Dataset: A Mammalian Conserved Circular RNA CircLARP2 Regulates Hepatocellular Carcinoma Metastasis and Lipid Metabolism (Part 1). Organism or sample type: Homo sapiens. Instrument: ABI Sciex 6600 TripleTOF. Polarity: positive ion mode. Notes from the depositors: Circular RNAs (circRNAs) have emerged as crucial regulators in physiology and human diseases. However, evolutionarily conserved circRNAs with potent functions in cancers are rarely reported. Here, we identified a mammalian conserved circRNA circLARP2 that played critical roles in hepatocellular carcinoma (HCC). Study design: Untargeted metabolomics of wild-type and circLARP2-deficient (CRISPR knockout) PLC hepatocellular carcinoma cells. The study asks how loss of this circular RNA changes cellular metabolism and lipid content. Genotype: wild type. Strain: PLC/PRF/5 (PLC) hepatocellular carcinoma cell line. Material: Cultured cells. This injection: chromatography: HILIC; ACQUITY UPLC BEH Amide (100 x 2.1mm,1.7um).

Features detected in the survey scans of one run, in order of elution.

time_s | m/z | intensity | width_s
397 | 602.293 | 4.5e3 | 7
397 | 291.067 | 3.4e3 | 9
397 | 602.043 | 3.3e3 | 6
397 | 602.789 | 2.8e3 | 9
397 | 519.762 | 2.9e3 | 14
398 | 626.359 | 2.4e3 | 9
399 | 802.386 | 9.0e3 | 12
399 | 192.024 | 6.9e3 | 6
399 | 256.094 | 4.8e3 | 7
399 | 420.194 | 3.4e3 | 6
399 | 333.058 | 2.9e3 | 7
400 | 175.118 | 1.6e4 | 39
400 | 95.060 | 1.4e4 | 8
400 | 246.078 | 9.6e3 | 7
400 | 583.341 | 9.6e3 | 6
400 | 81.044 | 5.9e3 | 8
400 | 131.034 | 5.3e3 | 4
400 | 276.165 | 4.8e3 | 8
400 | 152.030 | 4.5e3 | 6
400 | 292.178 | 4.3e3 | 4
400 | 345.126 | 3.9e3 | 9
400 | 447.167 | 3.5e3 | 4
400 | 138.064 | 2.9e3 | 6
400 | 186.097 | 2.8e3 | 8
400 | 331.209 | 2.7e3 | 7
400 | 169.071 | 2.7e3 | 10
400 | 125.088 | 2.4e3 | 18
400 | 377.200 | 1.7e4 | 5
400 | 399.141 | 1.2e4 | 41
400 | 329.142 | 8.6e3 | 6
400 | 213.096 | 6.0e3 | 9
400 | 82.051 | 4.4e3 | 9
400 | 389.051 | 3.4e3 | 5
400 | 147.606 | 2.9e3 | 6
400 | 112.086 | 2.7e3 | 9
400 | 109.735 | 2.6e3 | 8
400 | 411.033 | 2.5e3 | 6
400 | 126.104 | 2.3e3 | 10
401 | 419.112 | 8.2e3 | 6
401 | 391.189 | 8.1e3 | 5
401 | 329.145 | 7.3e3 | 8
401 | 417.047 | 4.3e3 | 3
401 | 85.027 | 3.1e3 | 4
401 | 403.226 | 3.1e3 | 5
401 | 685.276 | 2.6e3 | 9
402 | 271.033 | 1.2e4 | 6
402 | 158.044 | 1.1e4 | 4
402 | 176.054 | 1.0e4 | 3
402 | 220.018 | 8.7e3 | 5
402 | 111.055 | 6.7e3 | 56
402 | 170.042 | 4.9e3 | 5
402 | 88.039 | 4.2e3 | 4
402 | 155.598 | 4.1e3 | 7
402 | 116.034 | 3.9e3 | 4
402 | 367.195 | 3.4e3 | 6
402 | 361.138 | 2.5e3 | 9
402 | 713.367 | 2.4e3 | 5
402 | 498.263 | 2.3e3 | 5
402 | 271.031 | 1.3e4 | 3
402 | 445.132 | 1.2e4 | 4
402 | 233.075 | 1.2e4 | 4
402 | 458.232 | 9.8e3 | 5
402 | 373.205 | 6.8e3 | 6
402 | 299.082 | 5.8e3 | 4
402 | 603.245 | 4.8e3 | 4
402 | 480.259 | 4.1e3 | 10
402 | 233.111 | 3.6e3 | 5
402 | 315.058 | 3.3e3 | 3
402 | 277.102 | 3.1e3 | 4
402 | 380.126 | 3.1e3 | 4
402 | 229.116 | 3.1e3 | 8
402 | 608.311 | 2.9e3 | 5
402 | 769.369 | 2.5e3 | 9
403 | 429.154 | 2.2e4 | 4
403 | 407.176 | 4.1e3 | 4
403 | 290.134 | 2.5e3 | 6
403 | 202.090 | 2.4e3 | 11
403 | 270.145 | 2.4e3 | 8
404 | 417.206 | 1.8e4 | 4
404 | 313.112 | 8.6e3 | 4
404 | 243.026 | 3.1e3 | 4
404 | 610.327 | 3.0e3 | 18
404 | 129.101 | 2.9e3 | 9
404 | 185.075 | 2.9e3 | 23
404 | 301.043 | 2.6e3 | 5
404 | 949.434 | 2.5e3 | 6
405 | 263.086 | 1.6e4 | 5
405 | 786.159 | 1.1e4 | 4
405 | 262.128 | 6.5e3 | 4
405 | 348.070 | 5.1e3 | 4
405 | 808.139 | 4.4e3 | 4
405 | 795.274 | 3.0e3 | 4
405 | 285.067 | 2.2e4 | 4
405 | 333.174 | 1.7e4 | 4
405 | 355.154 | 5.2e3 | 16
405 | 439.098 | 3.6e3 | 4
405 | 371.131 | 2.7e3 | 4
407 | 791.360 | 3.9e3 | 7
407 | 245.076 | 3.6e3 | 6
407 | 337.088 | 3.5e3 | 4
